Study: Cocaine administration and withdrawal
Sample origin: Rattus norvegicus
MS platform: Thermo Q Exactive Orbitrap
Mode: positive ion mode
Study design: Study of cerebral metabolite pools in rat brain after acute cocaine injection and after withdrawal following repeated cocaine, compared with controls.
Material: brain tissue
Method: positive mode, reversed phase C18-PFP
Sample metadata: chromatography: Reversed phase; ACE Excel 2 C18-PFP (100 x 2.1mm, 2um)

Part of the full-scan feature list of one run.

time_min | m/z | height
3.24 | 638.4 | 4.0e4
3.24 | 683.0 | 3.5e4
3.25 | 888.7 | 1.1e5
3.25 | 902.7 | 8.2e4
3.25 | 194.1 | 8.1e4
3.25 | 688.7 | 4.6e4
3.25 | 900.6 | 4.2e4
3.25 | 328.2 | 3.9e4
3.25 | 904.3 | 3.5e4
3.25 | 872.6 | 3.2e4
3.26 | 184.1 | 7.9e4
3.26 | 730.9 | 7.0e4
3.26 | 901.1 | 6.3e4
3.26 | 248.0 | 8.2e4
3.26 | 743.7 | 6.4e4
3.26 | 213.0 | 5.9e4
3.26 | 764.2 | 3.5e4
3.26 | 865.7 | 3.2e4
3.26 | 759.5 | 2.9e4
3.26 | 752.0 | 2.8e4
3.27 | 547.3 | 2.7e4
3.28 | 744.1 | 6.2e4
3.28 | 95.1 | 4.1e4
3.28 | 797.9 | 3.4e4
3.28 | 569.4 | 3.4e4
3.29 | 880.2 | 4.8e4
3.29 | 462.4 | 4.2e4
3.29 | 463.4 | 4.0e4
3.29 | 162.0 | 3.5e4
3.29 | 262.1 | 1.1e5
3.29 | 918.1 | 5.4e4
3.30 | 769.1 | 7.2e4
3.30 | 913.6 | 3.8e4
3.30 | 859.6 | 3.7e4
3.31 | 300.9 | 5.3e4
3.31 | 123.1 | 3.0e4
3.31 | 173.0 | 5.9e4
3.31 | 678.0 | 4.8e4
3.31 | 333.3 | 3.4e4
3.31 | 914.0 | 3.1e4
3.31 | 296.2 | 2.8e4
3.32 | 197.0 | 1.1e5
3.32 | 924.2 | 6.1e4
3.32 | 794.8 | 3.7e4
3.32 | 635.6 | 3.3e4
3.32 | 280.1 | 3.2e4
3.33 | 677.3 | 9.0e4
3.33 | 214.0 | 8.9e4
3.33 | 350.2 | 4.7e4
3.33 | 682.3 | 3.9e4
3.33 | 707.2 | 3.3e4
3.33 | 931.0 | 3.0e4
3.33 | 656.3 | 2.7e4
3.33 | 924.6 | 6.2e4
3.33 | 702.7 | 6.1e4
3.33 | 896.9 | 5.9e4
3.33 | 645.3 | 3.7e4
3.33 | 902.3 | 3.7e4
3.33 | 594.3 | 3.1e4
3.34 | 839.0 | 9.0e4
3.34 | 948.4 | 5.7e4
3.34 | 175.0 | 3.9e4
3.35 | 860.0 | 4.0e4
3.35 | 679.2 | 2.9e4
3.36 | 760.0 | 9.1e4
3.36 | 791.1 | 5.7e4
3.36 | 656.0 | 3.7e4
3.36 | 316.1 | 2.9e4
3.36 | 761.3 | 2.7e4
3.36 | 313.2 | 1.2e5
3.36 | 187.0 | 6.9e4
3.36 | 314.0 | 5.2e4
3.36 | 591.3 | 3.5e4
3.36 | 613.4 | 3.4e4
3.36 | 614.5 | 2.9e4
3.37 | 184.1 | 1.1e5
3.37 | 292.2 | 5.2e4
3.37 | 632.8 | 2.9e4
3.37 | 881.0 | 2.9e4
3.38 | 982.7 | 2.9e4
3.38 | 244.1 | 4.3e4
3.38 | 898.5 | 3.4e4
3.39 | 95.4 | 1.1e5
3.39 | 882.5 | 6.8e4
3.39 | 355.1 | 5.5e4
3.39 | 930.4 | 3.4e4
3.40 | 247.1 | 7.8e4
3.40 | 263.9 | 5.0e4
3.40 | 377.2 | 4.3e4
3.40 | 927.5 | 2.8e4
3.41 | 469.2 | 9.4e4
3.41 | 221.0 | 9.1e4
3.41 | 876.6 | 5.3e4
3.41 | 372.2 | 4.8e4
3.41 | 226.2 | 3.6e4
3.41 | 929.5 | 3.5e4
3.41 | 748.1 | 3.4e4
3.41 | 934.7 | 3.3e4
3.41 | 698.9 | 3.3e4
3.41 | 277.2 | 3.3e4
